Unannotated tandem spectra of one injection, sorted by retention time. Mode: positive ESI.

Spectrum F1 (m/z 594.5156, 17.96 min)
95.085 9
107.085 4
109.100 14
121.100 6
123.116 7
135.116 10
137.131 5
149.131 20
163.146 7
177.162 6
189.162 5
191.178 49
192.181 8
203.178 22
205.194 35
206.197 5
217.194 16
219.209 5
231.209 4
299.271 4
409.381 100
410.384 30
411.387 4

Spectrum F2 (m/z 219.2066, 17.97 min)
79.053 4
95.085 9
97.101 5
107.084 12
109.100 9
121.100 11
123.116 9
135.114 11
149.130 100
150.136 12
163.147 34
177.163 10
219.208 70

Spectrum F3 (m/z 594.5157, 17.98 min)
95.085 9
109.100 14
121.100 6
123.116 8
135.116 9
149.132 21
163.146 7
177.162 6
189.162 5
191.178 51
192.181 8
203.178 24
205.194 36
206.197 6
217.193 16
219.209 6
299.271 5
409.381 100
410.384 31
411.387 4

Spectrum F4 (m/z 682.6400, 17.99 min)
95.085 6
109.101 11
123.115 5
135.116 5
137.131 12
149.131 6
163.146 5
177.163 8
189.161 4
191.178 21
203.178 7
205.193 8
217.193 7
219.208 5
231.209 4
257.223 6
259.239 8
271.239 7
409.380 100
410.384 37

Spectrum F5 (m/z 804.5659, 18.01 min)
107.049 6
177.126 25
211.109 5
225.124 7
227.104 6
237.125 5
239.105 4
239.176 7
249.161 5
253.120 10
267.172 53
268.175 11
277.156 11
279.173 8
285.184 4
295.167 100
296.170 20
297.180 8
313.178 100
314.182 26
315.185 4
489.296 11
557.395 12
558.398 6
575.404 17
576.410 6
593.417 4

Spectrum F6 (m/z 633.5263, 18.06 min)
95.085 6
109.101 11
135.119 10
149.130 7
163.146 6
189.165 5
191.177 48
203.175 16
205.193 27
217.193 10
409.381 100
410.384 19
601.483 7

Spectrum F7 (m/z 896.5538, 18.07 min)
107.048 5
149.094 15
262.253 4
265.157 8
275.141 6
283.167 7
293.151 27
294.154 7
311.161 100
312.164 19
433.198 11
477.260 4
599.297 15
600.302 6
716.653 6
878.702 7
879.705 4

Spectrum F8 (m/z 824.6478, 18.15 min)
149.094 7
262.251 27
280.265 5
293.151 11
311.161 39
312.165 5
626.586 28
627.588 9
644.596 96
645.598 42
646.604 9
662.605 11
663.599 4
806.650 100
807.651 48
808.653 10

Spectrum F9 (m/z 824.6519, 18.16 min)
149.095 8
262.251 35
263.255 8
280.264 5
293.151 10
311.162 36
312.165 7
626.584 33
627.590 14
628.596 6
644.595 100
645.600 47
646.602 11
662.604 10
806.651 98
807.653 54
808.653 12

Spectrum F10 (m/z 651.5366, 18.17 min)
74.096 12
81.081 15
109.100 44
117.927 11
133.099 15
135.116 18
149.143 12
163.145 51
165.085 11
191.176 44
203.171 16
205.196 20
207.089 12
217.185 22
243.208 15
257.221 21
265.097 17
282.131 22
283.119 36
409.379 100
410.390 37
440.357 13
594.500 11
601.483 37
602.460 11
602.500 24
604.510 14
635.590 16

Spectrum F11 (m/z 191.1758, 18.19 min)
90.974 2
91.111 2
93.070 2
93.083 2
95.086 14
97.104 5
102.874 2
105.961 2
107.082 2
109.100 32
111.107 2
121.100 5
123.084 5
131.026 2
131.062 2
135.115 22
147.089 2
149.135 5
152.097 2
156.102 2
175.115 2
191.179 100

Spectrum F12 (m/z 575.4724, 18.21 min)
95.085 13
107.048 9
109.100 20
119.085 6
121.100 18
123.116 15
135.116 12
137.131 9
149.095 30
149.132 19
159.117 4
161.131 6
163.145 15
167.105 13
187.147 7
189.164 18
191.178 100
192.181 13
201.162 6
203.177 23
205.192 17
206.199 5
217.195 24
219.209 20
407.363 9
409.380 54
410.386 18
575.478 6

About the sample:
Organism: Euphorbia lathyris
Acquired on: Maxis II q-TOF
Preparation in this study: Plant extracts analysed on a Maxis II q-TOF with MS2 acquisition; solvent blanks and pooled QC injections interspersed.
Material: stem
Data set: Various plant parts
